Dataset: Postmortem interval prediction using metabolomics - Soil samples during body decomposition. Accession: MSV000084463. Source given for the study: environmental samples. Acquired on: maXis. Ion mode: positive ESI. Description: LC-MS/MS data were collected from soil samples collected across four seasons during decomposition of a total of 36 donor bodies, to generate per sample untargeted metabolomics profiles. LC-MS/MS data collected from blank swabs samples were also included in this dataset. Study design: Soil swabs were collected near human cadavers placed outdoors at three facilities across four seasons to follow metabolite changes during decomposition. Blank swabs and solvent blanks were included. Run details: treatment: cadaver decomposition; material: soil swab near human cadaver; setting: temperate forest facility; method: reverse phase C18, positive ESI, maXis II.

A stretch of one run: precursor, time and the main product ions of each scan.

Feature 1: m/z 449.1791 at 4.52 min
Mass       height
112.089    5
133.082    5
157.081    5
163.069    5
181.075    7
193.119    6
208.128    4
239.140    4
244.097    5
245.118    6
245.141    4
249.141    8
257.099    5
261.100    5
264.164    6
293.167    4
295.114    7
295.198    5
307.145    4
311.147    4
323.157    4
333.010    5
333.039    5
333.092    20
333.168    4
339.176    5
345.039    6
371.230    8
411.237    5
412.243    4
429.259    8
433.269    5
447.223    15
447.244    16
447.284    18
449.174    100

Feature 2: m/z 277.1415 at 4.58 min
Mass       height
91.055     93
127.096    80
145.070    80
160.994    100
191.077    85
196.992    58
213.133    95
219.136    95
233.102    62
261.110    78

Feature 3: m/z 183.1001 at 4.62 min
Mass       height
123.083    9
139.074    13
159.974    27
164.095    10
165.095    34
166.079    12
183.097    100

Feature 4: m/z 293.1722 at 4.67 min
Mass       height
91.048     8
109.104    6
123.041    13
140.104    2
143.187    1
149.132    4
155.111    5
173.050    7
183.061    5
183.098    3
189.108    6
192.061    8
209.105    6
231.181    5
233.076    3
234.120    4
235.131    8
257.078    2
259.127    6
264.927    5
267.051    7
269.019    3
273.176    3
277.156    5
277.204    7
291.055    7
291.184    6
291.214    5
293.170    100

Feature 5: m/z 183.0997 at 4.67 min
Mass       height
95.050     7
112.990    7
153.062    7
155.051    7
165.093    10
167.133    10
170.053    5
183.098    100

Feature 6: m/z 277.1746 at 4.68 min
Mass       height
96.077     7
109.101    10
123.078    6
139.109    7
162.084    8
177.133    6
177.159    10
178.136    8
178.993    4
179.095    8
181.100    6
187.159    5
192.092    7
201.099    6
225.160    8
233.098    9
234.145    6
255.149    3
259.122    7
259.169    7
275.163    8
277.176    100

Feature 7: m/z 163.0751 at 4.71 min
Mass       height
105.035    45
163.074    100

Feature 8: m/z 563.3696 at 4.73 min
Mass       height
86.034     46
96.039     48
105.057    34
133.066    39
141.043    48
171.098    44
226.906    43
233.082    38
243.102    34
251.120    73
261.069    40
261.101    56
269.113    45
276.125    37
277.177    34
282.184    37
319.183    41
323.199    45
325.192    76
336.158    34
337.048    41
337.117    62
338.115    62
338.200    48
353.100    84
415.235    71
419.202    36
425.224    38
488.325    39
506.329    34
527.285    38
529.287    46
540.032    34
560.306    39
561.324    65
561.356    100

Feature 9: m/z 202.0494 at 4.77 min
Mass       height
123.084    11
123.125    10
137.092    6
178.993    10
184.128    3
202.048    100

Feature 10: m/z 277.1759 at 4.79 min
Mass       height
99.042     5
105.033    4
105.062    4
123.071    8
125.056    6
149.018    4
151.109    4
159.104    2
162.129    4
166.085    6
173.119    7
181.162    8
197.146    9
201.070    6
233.129    15
237.015    4
241.133    5
243.205    5
249.037    4
257.139    9
275.093    4
275.239    5
277.172    100

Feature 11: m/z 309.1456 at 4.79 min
Mass       height
91.057     13
93.065     14
108.054    15
131.074    12
153.047    13
157.071    12
159.070    12
161.000    13
161.062    20
163.065    12
163.118    14
165.067    17
165.089    17
171.078    19
173.129    17
177.091    14
178.066    16
187.068    14
187.110    12
191.118    15
199.137    13
207.046    12
219.044    12
238.091    14
249.125    13
256.050    14
267.106    28
269.087    14
269.130    18
287.111    17
289.185    18
291.167    14
291.210    19
293.204    18
307.188    35
309.145    100

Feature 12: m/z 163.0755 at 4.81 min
Mass       height
100.993    8
105.032    31
123.125    2
163.072    100

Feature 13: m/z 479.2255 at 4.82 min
Mass       height
233.077    100
233.150    2
234.083    12
235.070    3
269.134    15
270.139    2
280.265    2

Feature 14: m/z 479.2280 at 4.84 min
Mass       height
233.012    2
233.076    100
234.084    11
235.081    2
269.072    3
269.132    20
270.133    3
477.293    3

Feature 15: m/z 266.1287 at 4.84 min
Mass       height
89.026     88
95.070     39
125.081    51
128.987    50
131.025    68
138.040    53
139.076    66
145.076    54
154.002    67
159.064    44
161.114    49
163.079    100
163.118    63
164.072    68
173.081    42
181.160    67
190.991    68
191.087    54
192.076    36
192.985    41
193.072    57
208.990    77
221.073    42
223.080    14
232.218    47
247.042    44
247.154    94
248.133    46
248.153    90
249.120    37
249.148    71
261.065    59
263.010    60

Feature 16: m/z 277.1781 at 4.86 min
Mass       height
97.100     41
107.075    44
112.876    41
122.107    39
137.130    30
155.089    35
160.991    58
163.110    47
175.160    100
177.095    28
177.123    63
191.072    43
200.118    40
202.081    46
215.024    34
221.193    73
222.204    90
235.135    90
239.176    42
260.041    49
261.184    32
261.212    31
268.834    14

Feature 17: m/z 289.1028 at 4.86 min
Mass       height
81.074     11
89.061     9
157.013    4
183.169    7
187.049    8
187.130    9
217.213    10
235.211    10
244.180    9
253.192    7
253.220    12
254.149    8
254.235    7
263.142    8
271.271    2
287.118    6
287.154    7
289.105    100

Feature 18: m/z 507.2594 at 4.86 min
Mass       height
125.083    4
137.099    3
161.089    3
173.138    3
205.114    3
233.084    8
234.078    4
237.146    3
251.123    3
260.908    3
261.108    100
261.148    4
262.111    19
264.207    4
265.123    4
267.154    10
268.174    3
269.144    6
278.185    3
279.096    3
292.956    3
293.133    3
307.220    3
345.226    4
347.219    4
389.185    4
403.245    3
416.105    4
431.241    3
455.170    3
487.213    3
490.261    4
503.278    3
504.343    6
505.247    5
505.314    12

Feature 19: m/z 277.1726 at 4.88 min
Mass       height
81.068     58
105.035    53
107.085    59
109.062    71
123.120    67
125.064    84
133.097    100
163.087    54
170.104    44
204.054    69
207.129    44
207.142    51
211.189    73
215.163    86
221.194    47
233.116    42
233.127    52
235.132    38
241.139    66
253.997    55
257.183    52
258.246    59
261.253    41
262.022    32
275.218    84

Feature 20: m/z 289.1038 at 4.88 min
Mass       height
95.091     9
97.091     10
125.062    12
155.068    10
173.132    13
191.054    10
193.127    7
218.181    7
220.944    7
232.836    6
233.033    8
234.131    5
236.211    8
254.215    6
255.201    8
261.146    10
263.162    11
265.091    13
274.182    5
280.125    9
289.106    100

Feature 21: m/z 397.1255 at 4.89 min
Mass       height
87.072     5
95.048     7
165.128    7
186.972    6
188.147    7
193.079    7
209.128    10
227.136    6
233.068    11
234.028    8
234.065    7
235.066    8
261.113    6
269.025    5
279.161    7
283.144    6
309.180    6
325.259    6
337.072    16
341.224    13
344.314    7
359.222    10
361.209    7
363.111    8
363.196    5
363.221    7
367.130    9
371.174    7
373.241    8
377.260    6
379.215    25
382.247    6
395.124    10
395.180    15
395.315    8
397.125    100

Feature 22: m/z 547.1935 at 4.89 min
Mass       height
233.037    4
233.075    18
234.084    6
244.112    3
251.083    2
254.143    2
261.112    6
265.148    2
269.135    3
277.200    3
291.127    2
303.110    3
307.205    2
309.168    3
319.195    2
321.222    3
335.068    4
335.159    2
336.943    2
337.023    3
337.102    100
337.225    3
338.096    17
434.301    2
446.310    3
489.307    2
503.245    2
545.219    2
545.276    2
545.343    5

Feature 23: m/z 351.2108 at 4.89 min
Mass       height
123.125    22
137.095    16
167.048    17
187.105    13
193.156    13
211.080    9
215.025    11
235.179    10
247.031    12
251.125    15
257.119    8
267.055    9
275.204    14
297.254    13
304.238    11
335.179    8
349.143    21
349.193    21
349.244    12
351.212    100

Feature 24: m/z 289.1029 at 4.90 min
Mass       height
105.030    5
111.117    4
127.122    6
134.044    7
165.132    4
169.093    8
173.096    6
190.144    4
191.132    2
215.123    5
253.187    2
255.146    4
269.218    3
271.178    3
287.122    4
287.150    2
289.100    100

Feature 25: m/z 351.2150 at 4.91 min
Mass       height
105.020    9
111.045    43
157.098    20
169.067    22
179.023    21
187.073    23
191.085    24
213.142    16
219.094    23
224.171    31
231.034    22
235.170    31
236.140    20
268.018    43
274.150    11
275.174    16
278.211    17
279.176    28
291.184    18
292.268    23
303.200    21
331.194    18
333.125    17
334.311    18
349.114    34
349.169    27
349.203    100

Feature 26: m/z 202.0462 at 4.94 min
Mass       height
79.051     97
96.090     85
99.087     100
103.072    76
178.988    69
183.116    55

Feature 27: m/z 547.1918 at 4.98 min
Mass       height
93.073     2
150.036    2
151.980    2
189.110    3
195.091    3
215.059    2
223.119    2
232.995    2
233.040    4
233.074    29
234.087    4
235.068    3
261.099    7
267.145    3
274.189    2
279.153    3
291.134    2
307.097    30
307.185    2
308.098    7
308.195    2
309.207    2
321.164    2
331.156    3
335.208    3
337.101    100
337.238    5
338.106    19
339.111    8
365.144    2
371.256    2
447.251    2
527.401    2
528.290    4
545.248    3
545.349    3

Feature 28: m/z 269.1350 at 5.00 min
Mass       height
123.070    26
147.079    32
149.128    11
168.067    28
185.138    32
187.974    35
193.091    20
194.151    29
196.067    34
206.092    18
215.147    32
230.047    37
233.093    15
249.141    17
250.137    19
251.204    27
252.176    31
257.318    25
267.117    29
267.159    100
267.194    20

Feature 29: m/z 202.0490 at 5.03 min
Mass       height
128.082    10
129.992    10
142.125    14
160.137    10
202.046    100

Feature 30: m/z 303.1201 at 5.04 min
Mass       height
113.061    10
167.126    12
167.152    8
171.099    7
175.121    8
197.147    7
201.169    7
219.104    5
221.197    7
227.163    7
231.214    8
265.142    5
268.227    5
271.127    7
276.975    3
280.071    4
283.197    6
284.229    5
285.154    5
294.914    6
301.091    5
301.137    14
303.123    100

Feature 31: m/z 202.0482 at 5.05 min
Mass       height
105.066    11
123.119    14
137.120    11
160.961    15
174.031    11
183.076    10
184.149    5
186.952    4
202.048    100

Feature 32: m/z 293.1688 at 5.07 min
Mass       height
93.063     21
101.057    20
111.081    11
123.096    12
129.023    12
135.079    14
151.006    10
165.079    11
166.076    10
167.085    8
177.174    8
178.094    11
185.107    12
189.104    14
189.119    12
193.154    9
195.086    8
197.018    10
213.152    11
223.087    16
237.068    9
246.111    13
249.103    11
251.108    9
253.086    8
257.067    15
257.197    6
259.062    19
273.176    8
275.188    9
277.174    11
277.218    20
291.090    14
291.146    20
291.187    49
293.171    100

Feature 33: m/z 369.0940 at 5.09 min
Mass       height
149.053    7
150.064    5
155.107    2
163.038    4
163.066    3
165.120    4
183.106    3
193.077    3
197.012    4
217.047    71
218.048    6
233.077    4
235.044    4
235.162    5
243.205    4
261.883    4
263.119    5
283.146    4
285.212    2
285.252    4
300.940    3
309.219    3
317.132    3
321.106    5
327.007    6
331.240    5
339.221    4
340.222    3
351.114    3
351.248    4
353.219    3
367.095    5
367.129    4
367.205    3
367.251    3
369.092    100

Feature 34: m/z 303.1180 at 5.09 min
Mass       height
111.081    5
153.095    5
161.102    11
165.129    9
171.116    9
189.042    9
191.097    13
202.067    9
219.217    10
229.077    12
234.054    10
237.196    13
249.225    8
263.111    17
279.144    13
280.100    6
285.147    7
285.177    10
301.126    2
303.118    100

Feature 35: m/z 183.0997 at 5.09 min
Mass       height
89.941     17
122.999    12
125.054    14
147.104    10
156.140    15
159.967    8
183.098    100

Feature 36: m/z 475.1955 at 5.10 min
Mass       height
105.034    21
106.029    15
117.086    48
131.065    17
149.017    15
149.058    100
159.072    14
162.869    14
163.073    99
164.039    21
166.063    19
191.087    13
193.058    18
193.085    84
221.095    15
233.053    18
247.050    18
257.089    18
262.109    14
263.113    25
265.117    14
289.119    16
292.133    14
295.122    21
303.188    14
316.236    16
341.100    28
353.195    16
355.129    23
355.170    16
388.263    14
389.267    15
415.184    27
433.262    14
473.218    20
473.283    23

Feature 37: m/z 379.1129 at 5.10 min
Mass       height
120.081    3
143.104    6
149.063    6
155.081    4
167.081    6
177.086    7
179.067    6
183.078    5
199.149    6
204.115    6
209.125    6
225.153    3
236.113    2
261.102    3
263.145    5
265.148    5
267.267    4
297.266    4
299.090    4
346.280    4
360.179    2
361.086    5
361.239    5
361.270    5
363.203    3
364.187    5
367.190    7
377.173    7
377.210    13
379.111    100

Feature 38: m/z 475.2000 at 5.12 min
Mass       height
107.084    21
149.062    13
163.078    100
164.076    14
177.098    14
218.045    18
219.117    13
230.117    16
233.080    42
239.129    32
243.056    25
257.097    17
261.083    17
261.110    28
267.162    26
269.151    13
289.099    13
296.124    36
299.108    14
313.107    14
329.172    18
336.123    13
342.109    15
355.105    15
355.135    25
359.112    14
371.132    16
389.141    13
413.261    14
415.171    15
416.190    13
439.287    19
443.234    15
457.246    18
473.208    24
473.290    15

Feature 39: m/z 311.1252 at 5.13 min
Mass       height
101.098    10
110.101    6
125.092    7
142.909    7
142.937    14
153.127    7
160.082    6
165.098    6
169.124    6
173.082    8
180.994    6
181.080    11
185.090    7
194.113    3
205.165    5
217.138    5
237.038    4
263.185    5
271.160    7
275.169    3
277.216    19
291.169    6
292.196    12
293.210    10
295.176    5
295.220    5
309.160    5
309.203    11
311.124    100

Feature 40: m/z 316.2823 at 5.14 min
Mass       height
102.086    3
105.034    10
106.038    3
121.101    3
123.119    3
141.128    3
149.011    2
149.058    100
150.057    12
165.132    2
172.087    3
174.092    2
177.126    2
179.177    3
199.127    2
201.149    2
250.248    3
263.245    2
279.233    15
280.247    7
281.241    2
297.255    3
316.282    31
